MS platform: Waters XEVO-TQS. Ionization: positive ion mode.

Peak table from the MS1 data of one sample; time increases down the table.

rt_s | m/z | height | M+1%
398 | 427.449 | 1.7e6 | -
398 | 823.281 | 9.2e5 | -
398 | 135.975 | 8.4e5 | -
401 | 428.089 | 3.0e6 | -
401 | 427.577 | 2.4e6 | -
401 | 371.180 | 1.4e6 | -
401 | 700.452 | 1.1e6 | -
404 | 427.705 | 2.8e6 | -
404 | 797.359 | 1.4e6 | -
404 | 428.985 | 9.2e5 | -
404 | 305.116 | 9.1e5 | -
407 | 427.961 | 3.2e6 | -
407 | 427.769 | 3.2e6 | -
407 | 428.025 | 2.9e6 | -
407 | 427.513 | 2.4e6 | -
407 | 428.537 | 1.0e6 | -
407 | 305.564 | 4.6e5 | -
410 | 428.153 | 3.2e6 | -
410 | 507.848 | 2.9e6 | -
410 | 507.976 | 2.7e6 | -
410 | 334.051 | 9.4e5 | -
410 | 520.459 | 8.2e5 | -
410 | 394.930 | 7.4e5 | -
414 | 427.641 | 2.8e6 | -
414 | 508.296 | 2.5e6 | -
414 | 428.409 | 1.4e6 | -
414 | 429.113 | 1.3e6 | -
414 | 428.921 | 1.3e6 | -
414 | 428.793 | 9.8e5 | -
414 | 509.001 | 9.4e5 | -
414 | 797.295 | 7.2e5 | -
417 | 427.897 | 3.5e6 | -
417 | 178.742 | 1.2e6 | -
417 | 305.052 | 1.0e6 | -
417 | 179.062 | 8.9e5 | -
417 | 304.988 | 7.1e5 | -
420 | 797.807 | 1.5e6 | -
420 | 427.321 | 1.1e6 | -
420 | 563.986 | 9.1e5 | -
423 | 305.308 | 1.2e6 | -
426 | 427.833 | 3.4e6 | -
426 | 428.281 | 2.1e6 | -
426 | 429.241 | 1.3e6 | -
426 | 508.360 | 1.3e6 | -
426 | 428.729 | 8.9e5 | -
426 | 671.905 | 8.0e5 | -
426 | 450.173 | 7.7e5 | -
429 | 507.656 | 3.4e6 | -
429 | 360.746 | 1.4e6 | -
429 | 162.289 | 9.5e5 | -
429 | 422.264 | 9.3e5 | -
433 | 428.217 | 2.6e6 | -
433 | 428.665 | 6.9e5 | -
436 | 428.345 | 3.0e6 | -
436 | 181.047 | 1.1e6 | -
436 | 180.663 | 8.8e5 | -
436 | 178.678 | 7.1e5 | -
436 | 149.740 | 5.9e5 | -
439 | 529.804 | 1.8e6 | -
439 | 564.114 | 1.1e6 | -
439 | 361.130 | 9.4e5 | -
439 | 336.868 | 7.0e5 | -
439 | 279.253 | 6.3e5 | -
442 | 507.720 | 3.2e6 | -
442 | 123.747 | 1.8e6 | -
442 | 161.649 | 1.3e6 | -
442 | 529.548 | 1.2e6 | -
442 | 520.907 | 7.7e5 | -
445 | 164.914 | 2.0e6 | -
445 | 508.552 | 1.2e6 | -
445 | 520.779 | 1.1e6 | -
445 | 361.322 | 1.0e6 | -
445 | 508.744 | 9.1e5 | -
445 | 394.802 | 8.8e5 | -
445 | 520.523 | 8.4e5 | -
445 | 144.747 | 8.4e5 | -
445 | 333.731 | 7.7e5 | -
445 | 564.050 | 7.0e5 | -
445 | 672.161 | 6.6e5 | -
445 | 506.248 | 5.9e5 | -
448 | 509.065 | 1.7e6 | -
448 | 531.404 | 8.5e5 | -
448 | 124.964 | 7.1e5 | -
452 | 508.424 | 1.5e6 | -
452 | 165.362 | 1.4e6 | -
452 | 529.356 | 1.0e6 | -
452 | 529.484 | 9.2e5 | -
452 | 422.072 | 9.2e5 | -
452 | 139.881 | 8.0e5 | -
452 | 123.555 | 7.6e5 | -
455 | 507.784 | 3.1e6 | -
455 | 507.528 | 2.9e6 | -
455 | 530.060 | 1.2e6 | -
455 | 178.678 | 1.2e6 | -
455 | 529.868 | 1.1e6 | -
455 | 145.067 | 1.0e6 | -
455 | 149.804 | 9.5e5 | -
455 | 529.292 | 8.1e5 | -
458 | 150.060 | 1.5e6 | -
458 | 394.930 | 1.3e6 | -
458 | 360.938 | 1.1e6 | -
458 | 162.289 | 1.0e6 | -
458 | 181.303 | 8.6e5 | -
458 | 305.500 | 7.1e5 | -
461 | 507.592 | 2.9e6 | -
461 | 161.777 | 1.7e6 | -
461 | 165.106 | 1.6e6 | -
461 | 164.658 | 1.5e6 | -
461 | 178.870 | 1.3e6 | -
461 | 178.998 | 1.2e6 | -
461 | 529.996 | 1.2e6 | -
461 | 529.740 | 1.1e6 | -
461 | 165.298 | 1.1e6 | -
461 | 422.264 | 6.6e5 | -
461 | 508.680 | 6.4e5 | -
461 | 183.096 | 5.9e5 | -
464 | 508.040 | 2.9e6 | -
464 | 507.464 | 2.5e6 | -
464 | 124.003 | 2.2e6 | -
464 | 164.850 | 2.0e6 | -
464 | 529.676 | 1.4e6 | -
464 | 421.944 | 1.1e6 | -
464 | 150.317 | 8.1e5 | -
464 | 422.136 | 7.6e5 | -
467 | 508.104 | 2.6e6 | -
467 | 123.875 | 1.8e6 | -
467 | 180.983 | 1.4e6 | -
467 | 165.234 | 1.3e6 | -
467 | 178.806 | 1.1e6 | -
467 | 395.250 | 8.7e5 | -
467 | 304.732 | 7.7e5 | -
467 | 361.450 | 6.3e5 | -
467 | 507.208 | 5.2e5 | -
470 | 164.786 | 1.7e6 | -
470 | 124.195 | 1.5e6 | -
470 | 304.860 | 1.2e6 | -
470 | 179.126 | 9.5e5 | -
470 | 529.420 | 8.4e5 | -
470 | 139.689 | 4.9e5 | -
474 | 123.683 | 1.0e6 | -
474 | 140.201 | 9.7e5 | -
474 | 422.328 | 6.0e5 | -
477 | 507.336 | 1.7e6 | -
477 | 395.122 | 1.6e6 | -
480 | 395.378 | 1.1e6 | -
480 | 125.028 | 6.5e5 | -
483 | 428.281 | 1.5e6 | -
483 | 672.033 | 1.5e6 | -
483 | 530.124 | 9.5e5 | -
483 | 305.116 | 8.2e5 | -
483 | 520.907 | 6.3e5 | -
486 | 508.616 | 1.1e6 | -
486 | 361.322 | 9.4e5 | -
489 | 333.475 | 3.9e6 | -
489 | 507.912 | 3.8e6 | -
489 | 508.232 | 1.9e6 | -
489 | 656.991 | 7.4e5 | -
489 | 361.578 | 6.6e5 | -
493 | 555.920 | 1.0e6 | -
493 | 361.002 | 7.8e5 | -
493 | 672.225 | 5.7e5 | -
496 | 358.761 | 7.8e5 | -
502 | 529.932 | 1.1e6 | -
505 | 124.259 | 1.6e6 | -
505 | 164.145 | 1.3e6 | -
505 | 119.009 | 1.3e6 | -
508 | 117.665 | 5.3e6 | -
508 | 123.939 | 2.7e6 | -
508 | 164.978 | 1.7e6 | -
508 | 150.189 | 1.7e6 | -
508 | 123.683 | 1.4e6 | -
508 | 182.135 | 1.2e6 | -
508 | 360.874 | 8.4e5 | -
512 | 162.097 | 2.4e6 | -
512 | 179.062 | 2.2e6 | -
512 | 164.722 | 2.1e6 | -
512 | 178.870 | 2.0e6 | -
512 | 164.850 | 2.0e6 | -
512 | 161.584 | 1.9e6 | -
512 | 124.323 | 1.8e6 | -
512 | 140.905 | 1.8e6 | -
512 | 165.106 | 1.8e6 | -
512 | 165.234 | 1.7e6 | -
512 | 145.003 | 1.4e6 | -
512 | 142.122 | 1.4e6 | -
512 | 359.786 | 1.2e6 | -
512 | 124.387 | 7.8e5 | -
515 | 98.074 | 4.4e6 | -
515 | 97.689 | 3.1e6 | -
515 | 141.161 | 2.9e6 | -
515 | 297.754 | 2.7e6 | -
515 | 98.266 | 2.7e6 | -
515 | 256.526 | 2.6e6 | -
515 | 199.869 | 2.6e6 | -
515 | 298.266 | 2.4e6 | -
515 | 141.097 | 2.3e6 | -
515 | 257.167 | 2.3e6 | -
515 | 97.561 | 2.2e6 | -
515 | 198.909 | 2.2e6 | -
515 | 199.037 | 2.1e6 | -
